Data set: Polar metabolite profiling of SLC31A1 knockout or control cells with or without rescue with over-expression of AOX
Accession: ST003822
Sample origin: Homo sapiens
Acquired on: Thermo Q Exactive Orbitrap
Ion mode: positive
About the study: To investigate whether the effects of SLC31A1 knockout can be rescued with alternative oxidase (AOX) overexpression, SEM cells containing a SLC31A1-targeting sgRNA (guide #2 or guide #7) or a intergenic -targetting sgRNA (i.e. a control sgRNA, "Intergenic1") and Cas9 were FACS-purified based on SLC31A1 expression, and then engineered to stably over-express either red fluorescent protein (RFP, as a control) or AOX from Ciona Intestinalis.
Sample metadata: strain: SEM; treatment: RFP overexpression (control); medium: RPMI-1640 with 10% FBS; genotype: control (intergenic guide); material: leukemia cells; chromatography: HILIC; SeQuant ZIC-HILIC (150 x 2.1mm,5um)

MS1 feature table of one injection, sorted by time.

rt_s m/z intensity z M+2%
594 129.066 5.2e4 - -
596 625.111 3.9e5 1 -
596 630.066 2.5e5 - -
596 506.013 1.6e5 - -
596 306.081 1.5e5 - -
596 422.035 1.5e5 - -
596 465.991 1.2e5 - -
596 212.043 1.2e5 - -
596 233.027 1.1e5 - -
596 296.063 1.1e5 - -
596 178.071 6.5e4 - -
596 338.108 5.5e4 - -
596 446.149 4.6e4 - -
597 260.076 3.8e5 - -
597 98.984 3.5e5 - -
597 368.117 1.9e5 - -
597 490.140 1.5e5 - -
597 352.123 1.4e5 - -
597 255.064 1.0e5 - -
597 425.128 1.0e5 - -
597 72.044 9.6e4 - -
597 332.097 9.0e4 - -
597 366.101 8.7e4 - -
597 184.095 8.7e4 - -
597 166.128 8.6e4 - -
597 161.165 6.5e4 - -
597 152.071 5.7e4 - -
597 309.227 5.4e4 - -
597 460.129 5.3e4 - -
597 290.269 4.4e4 - -
599 215.055 3.6e5 - -
599 260.053 9.6e4 - -
599 166.097 6.6e4 - -
599 278.123 6.2e4 - -
599 452.321 5.4e4 - -
599 514.121 5.1e4 - -
599 208.061 4.3e4 - -
600 757.081 2.1e5 1 -
600 392.118 2.0e5 - -
600 615.150 1.9e5 - -
600 258.061 9.9e4 - -
600 340.027 8.3e4 - -
600 407.117 8.2e4 - -
600 157.134 8.2e4 - -
600 310.112 7.1e4 - -
600 302.108 4.7e4 - -
600 179.064 4.6e4 - -
602 296.097 3.8e5 1 -
602 402.086 2.9e5 - -
602 251.087 2.2e5 - -
602 88.112 1.8e5 - -
602 276.118 1.0e5 - -
602 197.045 1.0e5 - -
602 324.058 7.2e4 - -
602 234.061 6.1e4 - -
602 239.066 5.8e4 - -
602 354.102 4.7e4 - -
602 331.001 3.8e4 - -
603 325.075 3.4e5 1 -
603 322.076 3.1e5 - -
603 232.081 2.6e5 - -
603 275.087 2.3e5 - -
603 384.076 1.4e5 - -
603 658.024 1.3e5 - -
603 168.065 8.0e4 - -
603 422.128 7.8e4 - -
603 265.111 7.8e4 - -
603 405.100 7.4e4 - -
603 229.199 5.7e4 - -
603 132.102 4.8e4 - -
603 128.071 4.2e4 - -
603 292.102 4.2e4 - -
603 486.144 4.1e4 - -
603 195.088 3.9e4 - -
605 189.196 3.2e5 - -
605 129.018 3.1e5 - -
605 291.082 2.1e5 - -
605 226.056 2.0e5 - -
605 414.076 1.3e5 - -
605 351.091 9.9e4 - -
605 244.045 8.5e4 - -
606 337.087 2.1e5 - -
606 248.076 1.5e5 - -
606 481.098 1.1e5 - -
606 439.019 8.1e4 - -
606 444.078 6.8e4 - -
606 421.334 6.1e4 - -
606 438.122 5.0e4 - -
606 255.048 4.3e4 - -
606 792.088 4.2e4 - -
606 447.111 3.1e4 - -
608 444.133 2.7e5 1 -
608 164.055 1.2e5 - -
608 208.045 1.0e5 - -
608 595.113 7.3e4 - -
608 159.029 6.3e4 - -
608 386.128 5.2e4 - -
609 249.045 2.5e5 - -
609 206.066 1.3e5 - -
609 381.042 1.3e5 - -
609 235.092 1.2e5 - -
609 447.073 1.1e5 - -
609 425.092 7.1e4 - -
609 187.071 6.8e4 - -
609 282.082 4.3e4 - -
609 160.133 3.6e4 - -
611 363.053 2.7e5 - -
611 358.097 2.4e5 - -
611 204.050 1.8e5 - -
611 246.061 1.7e5 - -
611 277.139 1.1e5 - -
611 236.076 1.0e5 - -
611 209.003 9.3e4 - -
611 349.053 8.0e4 - -
611 386.108 4.4e4 - -
611 311.179 4.1e4 - -
611 158.045 3.5e4 - -
612 264.071 2.2e5 - -
612 266.087 1.8e5 - -
612 353.107 1.4e5 - -
612 317.086 4.7e4 - -
612 461.015 4.3e4 - -
612 188.055 3.8e4 - -
614 401.070 1.7e5 - -
614 262.103 9.2e4 - -
614 529.082 7.9e4 - -
614 388.144 6.5e4 - -
614 233.077 5.2e4 - -
614 170.118 4.1e4 - -
614 149.071 3.2e4 - -
615 335.096 1.1e5 - -
615 430.118 7.6e4 - -
615 142.026 6.8e4 - -
615 171.186 3.9e4 - -
615 142.050 3.6e4 - -
617 221.077 1.7e5 - -
617 164.128 4.6e4 - -
617 444.378 4.1e4 - -
617 360.092 3.7e4 - -
617 447.053 3.7e4 - -
617 154.050 3.5e4 - -
618 314.108 2.8e5 - -
618 433.094 2.5e5 1 -
618 277.103 1.6e5 - -
618 303.081 1.2e5 - -
618 319.076 1.1e5 - -
618 366.065 1.0e5 - -
618 295.113 8.2e4 - -
618 339.102 8.1e4 - -
618 368.081 5.8e4 - -
618 203.066 5.7e4 - -
618 376.095 3.8e4 - -
618 441.103 2.9e4 - -
620 263.076 2.3e5 - -
620 482.114 7.3e4 - -
620 355.065 6.6e4 - -
620 488.003 6.2e4 - -
620 868.132 6.1e4 - -
620 402.123 5.8e4 - -
620 172.116 4.1e4 - -
620 482.149 3.8e4 - -
620 179.064 3.5e4 - -
620 305.097 3.2e4 - -
621 455.121 3.9e4 - -
621 116.107 3.6e4 - -
621 367.094 3.3e4 - -
621 152.071 3.2e4 - -
623 164.103 2.1e5 - -
623 390.102 1.3e5 - -
623 213.087 6.9e4 - -
623 112.050 6.2e4 - -
623 346.039 5.8e4 - -
623 141.066 4.6e4 - -
623 243.026 4.5e4 - -
623 182.078 4.4e4 - -
624 312.092 2.2e5 - -
624 442.099 7.4e4 - -
624 357.055 6.0e4 - -
624 485.053 5.7e4 - -
624 137.071 3.8e4 - -
624 405.113 3.4e4 - -
624 464.073 3.3e4 - -
624 358.075 3.3e4 - -
626 442.118 1.9e5 - -
626 347.071 1.6e5 - -
626 484.129 1.2e5 - -
626 440.102 1.0e5 - -
626 248.087 7.4e4 - -
626 494.113 4.7e4 - -
626 460.110 4.4e4 - -
626 369.053 4.4e4 - -
626 84.064 3.5e4 - -
626 126.128 3.2e4 - -
627 338.076 1.3e5 - -
627 322.112 4.2e4 - -
627 473.091 2.7e4 - -
629 223.075 3.4e5 - -
629 345.042 2.3e5 - -
629 317.047 1.7e5 - -
629 160.076 1.2e5 - -
